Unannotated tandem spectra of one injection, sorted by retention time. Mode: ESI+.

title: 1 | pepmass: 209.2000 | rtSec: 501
peak,mz,Abundance
1,113.114,4
2,121.077,4
3,135.139,5
4,139.104,29
5,149.041,55
6,151.200,6
7,153.072,13
8,163.177,9
9,165.193,4
10,166.924,51
11,181.194,6
12,182.186,31
13,190.995,100

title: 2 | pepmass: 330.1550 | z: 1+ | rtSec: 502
peak,mz,Abundance
1,137.172,7
2,186.038,23
3,207.100,21
4,213.231,7
5,253.242,14
6,256.099,7
7,266.967,20
8,268.307,17
9,270.295,42
10,272.248,16
11,295.207,26
12,311.271,8
13,312.248,43
14,313.243,100

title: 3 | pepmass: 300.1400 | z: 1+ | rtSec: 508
peak,mz,Abundance
1,238.995,4
2,240.111,8
3,241.034,5
4,254.134,12
5,257.070,5
6,265.209,4
7,268.173,4
8,282.114,46
9,283.074,100

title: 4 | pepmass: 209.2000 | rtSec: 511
peak,mz,Abundance
1,123.147,5
2,139.079,17
3,149.068,63
4,151.107,12
5,153.120,6
6,163.168,8
7,165.051,5
8,167.025,35
9,177.095,5
10,181.135,8
11,182.175,34
12,191.102,100

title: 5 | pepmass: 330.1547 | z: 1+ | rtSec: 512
peak,mz,Abundance
1,145.104,7
2,169.139,7
3,186.092,21
4,207.244,17
5,253.134,15
6,256.178,13
7,267.144,7
8,268.336,13
9,270.322,33
10,271.096,6
11,272.107,15
12,295.254,11
13,312.299,37
14,313.115,100

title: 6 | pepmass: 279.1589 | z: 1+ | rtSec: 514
peak,mz,Abundance
1,149.023,100
2,279.157,5

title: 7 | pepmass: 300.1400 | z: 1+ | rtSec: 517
peak,mz,Abundance
1,194.199,6
2,199.016,5
3,213.270,5
4,240.075,7
5,241.150,8
6,243.044,6
7,244.115,5
8,245.244,6
9,254.207,10
10,258.203,14
11,258.906,10
12,265.260,6
13,282.108,48
14,283.092,100

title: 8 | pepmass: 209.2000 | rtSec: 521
peak,mz,Abundance
1,111.122,6
2,122.946,10
3,135.072,7
4,139.146,29
5,149.074,73
6,151.128,15
7,163.174,11
8,166.158,5
9,167.048,48
10,191.091,100

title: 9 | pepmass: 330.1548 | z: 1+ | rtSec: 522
peak,mz,Abundance
1,168.959,11
2,186.177,18
3,207.207,22
4,256.203,16
5,267.162,10
6,268.228,23
7,269.276,11
8,270.179,42
9,271.051,16
10,272.090,14
11,295.284,17
12,311.338,12
13,312.215,39
14,313.210,100

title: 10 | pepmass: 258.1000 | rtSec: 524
peak,mz,Abundance
1,198.969,5
2,199.979,8
3,201.078,6
4,213.141,8
5,216.933,5
6,223.181,7
7,240.139,21
8,241.156,100

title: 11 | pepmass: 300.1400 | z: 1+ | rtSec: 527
peak,mz,Abundance
1,214.949,8
2,237.284,7
3,240.093,8
4,241.044,6
5,254.191,15
6,256.150,4
7,258.997,5
8,264.090,5
9,269.217,6
10,282.151,37
11,283.121,100

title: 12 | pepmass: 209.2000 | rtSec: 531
peak,mz,Abundance
1,113.155,8
2,135.041,6
3,149.016,58
4,151.158,9
5,153.130,8
6,167.016,41
7,191.127,100

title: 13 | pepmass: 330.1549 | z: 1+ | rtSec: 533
peak,mz,Abundance
1,137.177,6
2,186.134,22
3,187.060,6
4,207.113,32
5,253.087,16
6,256.257,17
7,267.081,11
8,270.182,49
9,271.298,13
10,272.178,11
11,289.135,8
12,295.028,14
13,312.086,50
14,313.111,100

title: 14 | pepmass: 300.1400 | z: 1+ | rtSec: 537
peak,mz,Abundance
1,168.218,7
2,198.134,7
3,207.025,8
4,209.164,8
5,237.278,8
6,239.971,17
7,241.159,21
8,242.067,10
9,254.207,21
10,256.214,7
11,258.133,5
12,265.101,19
13,269.304,6
14,283.262,100

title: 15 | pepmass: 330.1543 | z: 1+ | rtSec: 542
peak,mz,Abundance
1,145.176,8
2,186.132,22
3,207.142,40
4,253.121,10
5,256.222,10
6,268.332,14
7,270.332,47
8,271.157,14
9,272.096,18
10,285.054,10
11,286.126,7
12,295.249,16
13,312.203,60
14,313.267,100

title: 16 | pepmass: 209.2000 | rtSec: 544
peak,mz,Abundance
1,113.100,4
2,139.122,12
3,149.008,49
4,151.091,5
5,152.170,7
6,163.200,9
7,167.140,38
8,181.096,5
9,182.230,17
10,191.078,100

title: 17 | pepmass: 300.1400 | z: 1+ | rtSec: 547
peak,mz,Abundance
1,215.107,4
2,227.117,5
3,237.126,4
4,240.131,6
5,241.143,4
6,243.028,7
7,258.270,5
8,259.075,6
9,263.959,6
10,265.178,8
11,282.224,32
12,283.163,100

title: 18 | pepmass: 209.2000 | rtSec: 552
peak,mz,Abundance
1,100.098,8
2,121.110,5
3,135.147,11
4,139.157,19
5,149.086,58
6,151.078,9
7,153.111,11
8,163.092,9
9,167.089,47
10,181.208,8
11,191.101,100

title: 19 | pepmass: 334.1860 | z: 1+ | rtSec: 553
peak,mz,Abundance
1,97.053,29
2,99.130,22
3,109.084,24
4,113.065,24
5,115.051,23
6,148.993,28
7,167.018,16
8,169.138,32
9,171.094,54
10,274.227,14
11,274.957,16
12,299.188,34
13,316.000,61
14,317.215,100

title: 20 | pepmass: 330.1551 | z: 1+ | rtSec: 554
peak,mz,Abundance
1,113.007,9
2,169.120,9
3,186.087,23
4,207.205,27
5,253.236,17
6,256.132,10
7,269.333,13
8,270.270,41
9,271.122,15
10,272.241,14
11,285.235,13
12,295.205,24
13,312.185,43
14,313.152,100

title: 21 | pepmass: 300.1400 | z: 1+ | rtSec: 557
peak,mz,Abundance
1,186.199,4
2,226.146,8
3,232.189,5
4,240.028,14
5,241.015,4
6,242.065,6
7,254.312,9
8,263.992,5
9,271.314,5
10,282.158,67
11,283.195,100

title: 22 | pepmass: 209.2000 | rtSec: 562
peak,mz,Abundance
1,113.136,6
2,139.163,29
3,147.126,5
4,149.088,57
5,151.159,12
6,153.137,6
7,163.089,7
8,167.010,52
9,173.157,5
10,177.202,6
11,181.155,6
12,191.104,100

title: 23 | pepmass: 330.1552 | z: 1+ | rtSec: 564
peak,mz,Abundance
1,145.157,3
2,186.066,6
3,207.166,7
4,253.082,3
5,268.262,5
6,270.198,9
7,271.032,4
8,272.095,5
9,285.131,3
10,288.790,3
11,295.156,5
12,312.314,12
13,313.147,31
14,330.156,100

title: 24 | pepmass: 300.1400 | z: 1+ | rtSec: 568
peak,mz,Abundance
1,168.020,10
2,226.100,6
3,229.203,5
4,237.204,7
5,238.095,5
6,240.068,13
7,241.093,7
8,243.058,5
9,244.272,8
10,254.261,12
11,255.183,6
12,265.209,9
13,282.105,56
14,283.138,100

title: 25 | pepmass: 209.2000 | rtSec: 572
peak,mz,Abundance
1,113.009,5
2,121.136,5
3,149.064,60
4,151.156,8
5,163.130,10
6,167.006,40
7,182.200,29
8,191.050,100

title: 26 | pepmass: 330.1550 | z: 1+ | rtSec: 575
peak,mz,Abundance
1,169.208,9
2,185.065,7
3,186.137,19
4,207.199,21
5,245.043,8
6,253.197,9
7,268.200,23
8,269.291,16
9,270.250,39
10,272.158,8
11,285.235,8
12,295.116,10
13,312.255,51
14,313.213,100

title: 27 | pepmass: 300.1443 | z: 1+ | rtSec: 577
peak,mz,Abundance
1,188.198,5
2,202.991,6
3,225.119,11
4,240.075,19
5,241.066,15
6,254.224,10
7,255.309,6
8,257.113,6
9,258.289,5
10,259.027,9
11,264.130,8
12,265.200,7
13,272.279,7
14,283.196,100

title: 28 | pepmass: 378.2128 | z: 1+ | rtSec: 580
peak,mz,Abundance
1,113.119,32
2,115.066,16
3,157.064,13
4,195.246,17
5,248.235,15
6,293.094,18
7,315.083,14
8,318.319,28
9,335.094,12
10,342.224,13
11,343.140,27
12,360.351,100
13,361.237,89
14,378.216,98

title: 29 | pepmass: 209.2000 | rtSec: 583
peak,mz,Abundance
1,100.136,4
2,139.131,20
3,149.016,73
4,151.163,9
5,153.162,4
6,163.162,9
7,166.998,38
8,182.186,20
9,191.038,100

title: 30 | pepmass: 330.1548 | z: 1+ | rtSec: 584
peak,mz,Abundance
1,145.153,8
2,169.060,11
3,186.045,20
4,187.168,9
5,207.196,9
6,252.225,7
7,253.144,16
8,256.214,8
9,270.211,41
10,270.945,9
11,272.268,22
12,295.206,22
13,312.283,48
14,313.170,100

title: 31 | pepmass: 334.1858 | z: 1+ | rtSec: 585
peak,mz,Abundance
1,99.130,22
2,101.117,31
3,113.043,16
4,115.047,31
5,122.989,18
6,149.086,18
7,157.095,22
8,167.138,32
9,169.094,25
10,171.166,39
11,275.017,24
12,299.197,22
13,316.325,69
14,317.123,100

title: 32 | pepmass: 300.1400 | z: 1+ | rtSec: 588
peak,mz,Abundance
1,208.184,5
2,212.168,7
3,226.120,7
4,240.133,10
5,241.082,8
6,242.025,8
7,254.239,10
8,257.936,5
9,259.115,6
10,264.091,5
11,265.168,7
12,282.114,51
13,283.141,100
14,285.075,7

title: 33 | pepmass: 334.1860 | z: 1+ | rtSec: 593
peak,mz,Abundance
1,97.024,34
2,99.007,27
3,101.100,31
4,108.984,31
5,113.141,29
6,115.074,26
7,149.075,17
8,155.153,24
9,167.100,24
10,169.115,34
11,171.054,35
12,315.682,23
13,316.329,29
14,317.161,100

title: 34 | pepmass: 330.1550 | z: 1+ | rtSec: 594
peak,mz,Abundance
1,145.133,17
2,169.168,10
3,186.055,29
4,207.168,14
5,245.025,12
6,253.125,10
7,267.248,12
8,268.335,15
9,270.276,30
10,271.082,13
11,272.081,17
12,287.210,9
13,312.314,38
14,313.186,100

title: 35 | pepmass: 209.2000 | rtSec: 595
peak,mz,Abundance
1,113.117,4
2,123.139,4
3,135.171,7
4,149.073,51
5,151.128,9
6,153.053,4
7,163.185,9
8,167.130,37
9,181.066,7
10,182.188,20
11,191.048,100

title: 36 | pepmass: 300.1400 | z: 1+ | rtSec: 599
peak,mz,Abundance
1,225.167,6
2,240.146,8
3,240.955,7
4,264.319,5
5,265.261,10
6,272.080,4
7,282.141,43
8,283.135,100
9,290.832,5

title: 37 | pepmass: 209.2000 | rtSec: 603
peak,mz,Abundance
1,100.052,10
2,139.147,26
3,149.050,73
4,151.118,17
5,153.157,5
6,167.071,38
7,173.155,4
8,182.158,32
9,191.027,100

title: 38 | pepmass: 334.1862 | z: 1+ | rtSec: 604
peak,mz,Abundance
1,97.135,39
2,99.021,13
3,101.103,30
4,111.101,16
5,113.137,31
6,123.120,13
7,149.141,24
8,169.137,18
9,171.165,30
10,257.113,21
11,274.276,17
12,274.967,14
13,299.196,14
14,317.211,100

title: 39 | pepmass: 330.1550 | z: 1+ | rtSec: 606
peak,mz,Abundance
1,169.167,9
2,186.144,15
3,207.082,23
4,253.218,20
5,256.116,10
6,268.326,22
7,269.278,11
8,270.248,41
9,271.234,11
10,272.121,20
11,272.939,10
12,295.168,27
13,312.190,46
14,313.255,100

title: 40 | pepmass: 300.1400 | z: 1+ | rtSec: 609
peak,mz,Abundance
1,181.084,5
2,214.760,6
3,222.213,11
4,232.285,5
5,240.032,27
6,241.011,8
7,241.909,11
8,254.224,7
9,258.150,10
10,265.254,8
11,281.135,4
12,282.212,54
13,283.133,100
14,283.868,4

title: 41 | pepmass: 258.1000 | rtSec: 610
peak,mz,Abundance
1,118.141,5
2,158.106,5
3,183.221,6
4,198.809,18
5,199.944,14
6,216.973,5
7,223.048,12
8,240.219,28
9,241.150,100

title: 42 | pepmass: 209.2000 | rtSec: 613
peak,mz,Abundance
1,139.171,18
2,149.001,67
3,152.159,5
4,163.115,12
5,167.064,44
6,181.190,7
7,191.093,100

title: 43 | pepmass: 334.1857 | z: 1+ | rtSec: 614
peak,mz,Abundance
1,97.078,46
2,101.009,29
3,109.105,19
4,113.068,18
5,115.154,28
6,123.076,17
7,149.079,22
8,167.157,19
9,169.106,28
10,171.102,42
11,274.271,23
12,299.104,41
13,316.204,35
14,317.153,100

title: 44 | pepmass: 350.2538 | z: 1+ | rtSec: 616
peak,mz,Abundance
1,143.070,5
2,171.127,100
3,218.147,86
4,333.212,5

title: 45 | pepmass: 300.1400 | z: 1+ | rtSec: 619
peak,mz,Abundance
1,95.117,7
2,198.185,4
3,224.893,10
4,240.089,11
5,241.916,8
6,259.050,5
7,264.310,8
8,282.269,40
9,283.253,100

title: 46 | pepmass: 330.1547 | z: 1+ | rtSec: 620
peak,mz,Abundance
1,168.998,10
2,183.068,8
3,186.028,22
4,207.190,27
5,253.078,10
6,256.253,10
7,270.282,54
8,271.212,8
9,272.091,10
10,293.811,13
11,295.172,12
12,311.207,8
13,312.247,55
14,313.127,100

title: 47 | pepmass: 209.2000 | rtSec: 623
peak,mz,Abundance
1,123.164,5
2,139.105,27
3,148.982,72
4,151.166,11
5,153.178,6
6,163.167,11
7,167.132,43
8,177.123,5
9,182.026,28
10,191.086,100

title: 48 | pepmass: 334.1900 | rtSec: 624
peak,mz,Abundance
1,99.097,17
2,101.075,39
3,109.125,15
4,113.091,25
5,115.064,32
6,141.031,18
7,149.035,22
8,167.135,16
9,171.114,24
10,274.324,12
11,275.096,11
12,299.107,19
13,316.220,23
14,317.144,100

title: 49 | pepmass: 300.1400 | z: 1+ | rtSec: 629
peak,mz,Abundance
1,167.999,6
2,179.182,5
3,227.206,7
4,240.092,10
5,241.073,8
6,243.206,5
7,254.144,9
8,255.187,5
9,258.961,5
10,272.210,4
11,282.151,39
12,283.097,100

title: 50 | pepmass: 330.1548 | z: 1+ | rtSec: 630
peak,mz,Abundance
1,169.132,15
2,186.154,24
3,207.153,32
4,245.068,11
5,253.082,22
6,256.275,10
7,267.246,10
8,268.261,14
9,269.166,13
10,270.177,39
11,271.222,11
12,272.110,12
13,295.196,10
14,313.266,100

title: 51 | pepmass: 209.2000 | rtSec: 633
peak,mz,Abundance
1,123.163,5
2,135.132,5
3,139.179,23
4,149.071,60
5,151.045,12
6,153.172,11
7,163.133,7
8,167.027,31
9,177.177,7
10,181.182,5
11,182.232,18
12,191.072,100

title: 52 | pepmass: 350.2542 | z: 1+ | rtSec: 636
peak,mz,Abundance
1,115.067,4
2,143.053,5
3,144.152,7
4,171.085,100
5,218.126,92
6,332.332,8

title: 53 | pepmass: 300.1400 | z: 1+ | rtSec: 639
peak,mz,Abundance
1,168.089,4
2,212.118,4
3,215.104,6
4,241.111,11
5,254.310,10
6,258.954,4
7,264.124,6
8,282.161,33
9,283.197,100

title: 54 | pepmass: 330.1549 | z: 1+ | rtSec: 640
peak,mz,Abundance
1,137.092,8
2,169.151,7
3,186.093,22
4,187.144,9
5,207.227,30
6,211.256,7
7,245.023,13
8,253.114,8
9,256.112,12
10,270.244,33
11,285.216,11
12,295.137,16
13,312.147,31
14,313.163,100

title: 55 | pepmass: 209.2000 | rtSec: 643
peak,mz,Abundance
1,121.143,5
2,139.156,17
3,149.024,55
4,151.135,8
5,163.129,8
6,166.943,40
7,173.084,4
8,181.122,5
9,182.198,21
10,191.046,100

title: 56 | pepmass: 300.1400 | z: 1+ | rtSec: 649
peak,mz,Abundance
1,240.058,9
2,241.117,7
3,254.205,6
4,282.155,39
5,283.114,100

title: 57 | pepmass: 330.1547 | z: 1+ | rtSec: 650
peak,mz,Abundance
1,145.101,10
2,169.150,12
3,186.130,20
4,207.045,21
5,253.142,16
6,257.911,8
7,268.311,9
8,270.312,39
9,272.121,12
10,285.170,9
11,295.204,8
12,311.300,9
13,312.269,31
14,313.071,100

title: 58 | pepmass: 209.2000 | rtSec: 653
peak,mz,Abundance
1,112.966,4
2,135.102,6
3,139.098,21
4,149.009,56
5,151.089,7
6,163.183,5
7,167.096,46
8,182.184,31
9,191.058,100

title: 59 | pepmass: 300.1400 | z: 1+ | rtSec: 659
peak,mz,Abundance
1,202.243,5
2,212.183,4
3,240.257,14
4,241.049,18
5,242.000,14
6,245.273,9
7,254.241,15
8,255.167,8
9,259.104,5
10,264.152,7
11,270.180,4
12,272.228,17
13,282.264,59
14,283.241,100

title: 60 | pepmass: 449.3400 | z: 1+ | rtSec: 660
peak,mz,Abundance
1,99.108,12
2,141.046,22
3,142.136,16
4,290.191,16
5,291.216,29
6,308.258,13
7,389.092,23
8,391.120,41
9,403.304,18
10,405.265,18
11,408.240,13
12,413.083,22
13,431.250,100
14,432.257,31

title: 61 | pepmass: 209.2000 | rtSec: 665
peak,mz,Abundance
1,139.087,18
2,149.022,70
3,151.174,7
4,153.114,8
5,166.956,37
6,181.197,5
7,191.047,100

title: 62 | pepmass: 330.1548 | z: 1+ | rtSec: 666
peak,mz,Abundance
1,169.200,9
2,186.153,30
3,207.098,17
4,253.163,15
5,256.254,7
6,258.234,8
7,267.011,23
8,270.189,43
9,272.113,9
10,287.232,8
11,294.083,7
12,295.279,12
13,312.015,30
14,313.142,100

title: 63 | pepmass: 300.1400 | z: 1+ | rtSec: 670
peak,mz,Abundance
1,184.194,7
2,201.156,4
3,212.262,5
4,240.178,14
5,244.083,5
6,254.195,9
7,256.090,5
8,258.196,5
9,265.205,8
10,282.229,40
11,283.100,100
12,291.693,6

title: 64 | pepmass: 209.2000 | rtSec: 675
peak,mz,Abundance
1,135.176,7
2,139.135,18
3,149.135,62
4,153.188,5
5,163.070,6
6,167.023,45
7,191.078,100

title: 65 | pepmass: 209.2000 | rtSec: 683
peak,mz,Abundance
1,135.154,6
2,139.167,18
3,149.019,53
4,151.135,6
5,153.150,9
6,163.096,10
7,167.063,54
8,191.055,100

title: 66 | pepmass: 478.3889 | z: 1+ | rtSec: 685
peak,mz,Abundance
1,213.093,11
2,365.211,15
3,393.090,13
4,405.285,17
5,417.263,16
6,418.250,25
7,419.187,39
8,420.235,26
9,421.235,26
10,433.386,13
11,442.459,11
12,443.296,26
13,460.295,69
14,461.296,100

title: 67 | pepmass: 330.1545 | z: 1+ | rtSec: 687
peak,mz,Abundance
1,145.170,13
2,186.078,36
3,245.078,10
4,253.057,12
5,256.240,9
6,267.111,11
7,269.185,15
8,270.263,72
9,271.207,11
10,272.084,15
11,295.265,24
12,311.308,12
13,312.221,61
14,313.142,100

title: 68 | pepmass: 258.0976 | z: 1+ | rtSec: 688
peak,mz,Abundance
1,174.110,4
2,186.140,5
3,195.151,7
4,199.199,5
5,200.104,10
6,213.181,12
7,214.100,6
8,216.076,7
9,216.952,7
10,222.256,8
11,240.169,27
12,241.141,100

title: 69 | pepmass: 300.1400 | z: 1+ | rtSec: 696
peak,mz,Abundance
1,168.125,8
2,212.173,9
3,241.133,5
4,242.170,8
5,242.876,5
6,254.281,7
7,256.041,6
8,257.076,4
9,258.089,9
10,264.018,5
11,266.008,5
12,271.084,5
13,282.082,49
14,283.214,100

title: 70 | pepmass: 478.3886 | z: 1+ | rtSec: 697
peak,mz,Abundance
1,392.988,17
2,393.936,11
3,405.342,26
4,418.230,32
5,419.201,31
6,420.056,18
7,421.177,16
8,433.230,11
9,435.134,25
10,441.993,21
11,443.101,23
12,460.165,72
13,461.218,100
14,469.809,12

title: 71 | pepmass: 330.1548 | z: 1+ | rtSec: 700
peak,mz,Abundance
1,169.177,12
2,186.156,34
3,187.120,12
4,207.182,25
5,245.004,8
6,253.118,18
7,256.217,12
8,267.202,14
9,268.320,17
10,270.261,96
11,271.190,9
12,295.116,17
13,311.298,9
14,313.202,100

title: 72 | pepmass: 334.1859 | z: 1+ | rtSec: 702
peak,mz,Abundance
1,97.060,36
2,99.089,25
3,101.124,40
4,109.088,22
5,111.075,14
6,113.120,22
7,115.048,28
8,123.048,15
9,169.037,18
10,171.105,42
11,274.873,14
12,299.195,25
13,316.087,40
14,317.172,100

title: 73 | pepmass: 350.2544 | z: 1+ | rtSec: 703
peak,mz,Abundance
1,143.062,6
2,144.074,6
3,171.097,100
4,218.125,91
5,332.184,7
6,333.183,5

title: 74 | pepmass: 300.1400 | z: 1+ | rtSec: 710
peak,mz,Abundance
1,238.224,2
2,240.005,4
3,241.211,2
4,254.277,2
5,258.100,2
6,259.125,3
7,264.244,1
8,281.153,2
9,282.143,10
10,283.137,31
11,300.140,100

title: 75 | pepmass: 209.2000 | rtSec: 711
peak,mz,Abundance
1,113.146,4
2,135.175,6
3,139.122,14
4,149.001,68
5,151.169,7
6,153.118,6
7,163.068,10
8,167.099,42
9,181.233,8
10,191.082,100

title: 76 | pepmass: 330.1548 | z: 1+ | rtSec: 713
peak,mz,Abundance
1,186.211,21
2,207.199,36
3,253.109,20
4,256.209,14
5,268.286,14
6,269.181,18
7,270.172,64
8,271.042,13
9,272.141,16
10,284.172,12
11,295.142,21
12,311.127,10
13,312.152,38
14,313.199,100

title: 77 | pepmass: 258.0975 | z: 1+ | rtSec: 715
peak,mz,Abundance
1,90.084,4
2,108.143,4
3,168.132,4
4,198.152,10
5,199.013,6
6,199.995,13
7,201.191,4
8,212.192,5
9,216.181,5
10,230.204,5
11,240.188,33
12,241.131,100

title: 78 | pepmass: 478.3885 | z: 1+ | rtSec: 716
peak,mz,Abundance
1,361.019,18
2,391.185,16
3,393.044,31
4,393.897,17
5,405.178,20
6,418.183,51
7,419.097,61
8,420.220,37
9,433.442,18
10,434.986,21
11,442.154,17
12,443.237,27
13,460.161,100
14,461.249,91

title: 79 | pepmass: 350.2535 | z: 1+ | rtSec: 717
peak,mz,Abundance
1,143.113,5
2,144.174,5
3,171.145,100
4,218.131,84
5,332.221,6
6,333.251,4

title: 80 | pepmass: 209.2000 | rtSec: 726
peak,mz,Abundance
1,135.131,6
2,139.142,16
3,149.039,66
4,151.115,7
5,153.189,8
6,163.196,8
7,167.105,44
8,191.091,100

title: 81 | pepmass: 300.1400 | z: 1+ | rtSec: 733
peak,mz,Abundance
1,123.085,5
2,179.228,5
3,198.965,4
4,215.224,6
5,237.292,7
6,239.980,9
7,240.961,6
8,254.236,14
9,256.141,5
10,257.214,6
11,265.177,9
12,268.242,5
13,282.068,56
14,283.153,100

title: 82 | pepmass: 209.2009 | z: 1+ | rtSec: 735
peak,mz,Abundance
1,100.140,7
2,121.121,6
3,139.176,17
4,149.075,74
5,151.056,7
6,153.124,9
7,163.156,6
8,167.053,46
9,177.070,4
10,181.234,5
11,191.039,100

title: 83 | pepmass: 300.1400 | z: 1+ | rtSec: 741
peak,mz,Abundance
1,167.098,7
2,212.156,7
3,239.172,5
4,240.119,10
5,241.124,7
6,242.048,9
7,254.270,10
8,256.871,5
9,259.045,5
10,272.296,6
11,282.124,58
12,283.120,100

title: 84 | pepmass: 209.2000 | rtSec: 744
peak,mz,Abundance
1,109.131,4
2,149.011,54
3,151.080,7
4,153.102,9
5,167.001,45
6,181.188,7
7,182.217,26
8,191.071,100

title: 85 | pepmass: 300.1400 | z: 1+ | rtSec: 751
peak,mz,Abundance
1,179.158,7
2,193.150,6
3,225.206,5
4,240.139,8
5,241.085,9
6,242.284,8
7,243.028,6
8,254.239,12
9,255.068,5
10,258.784,8
11,264.205,8
12,270.168,5
13,282.173,60
14,283.208,100

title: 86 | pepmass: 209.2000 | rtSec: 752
peak,mz,Abundance
1,100.081,8
2,139.127,14
3,149.127,56
4,151.139,7
5,153.190,7
6,167.110,40
7,191.042,100

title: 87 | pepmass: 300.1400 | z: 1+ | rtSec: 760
peak,mz,Abundance
1,194.994,7
2,240.155,6
3,241.046,7
4,242.179,13
5,243.762,7
6,254.256,8
7,256.119,6
8,259.074,6
9,264.267,6
10,265.216,6
11,281.263,5
12,282.114,42
13,283.169,100
14,284.106,4

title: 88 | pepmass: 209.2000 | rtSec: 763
peak,mz,Abundance
1,121.069,9
2,123.137,5
3,139.112,27
4,149.030,74
5,151.125,8
6,152.191,4
7,153.135,7
8,163.186,10
9,167.195,45
10,177.198,7
11,181.149,4
12,191.086,100

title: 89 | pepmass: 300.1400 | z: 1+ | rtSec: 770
peak,mz,Abundance
1,140.160,4
2,212.257,8
3,223.142,5
4,225.159,5
5,227.186,4
6,237.084,9
7,240.167,15
8,244.144,5
9,254.198,17
10,258.231,11
11,265.114,8
12,272.282,8
13,282.156,49
14,283.137,100

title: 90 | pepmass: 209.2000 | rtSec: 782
peak,mz,Abundance
1,149.017,61
2,151.173,6
3,153.181,8
4,166.996,48
5,173.088,5
6,182.233,30
7,191.066,100

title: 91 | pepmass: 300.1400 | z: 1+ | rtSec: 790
peak,mz,Abundance
1,137.100,4
2,239.216,6
3,240.106,7
4,241.979,9
5,243.227,5
6,255.306,10
7,265.012,7
8,282.231,36
9,283.212,100

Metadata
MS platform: LTQ Velos ETD
Study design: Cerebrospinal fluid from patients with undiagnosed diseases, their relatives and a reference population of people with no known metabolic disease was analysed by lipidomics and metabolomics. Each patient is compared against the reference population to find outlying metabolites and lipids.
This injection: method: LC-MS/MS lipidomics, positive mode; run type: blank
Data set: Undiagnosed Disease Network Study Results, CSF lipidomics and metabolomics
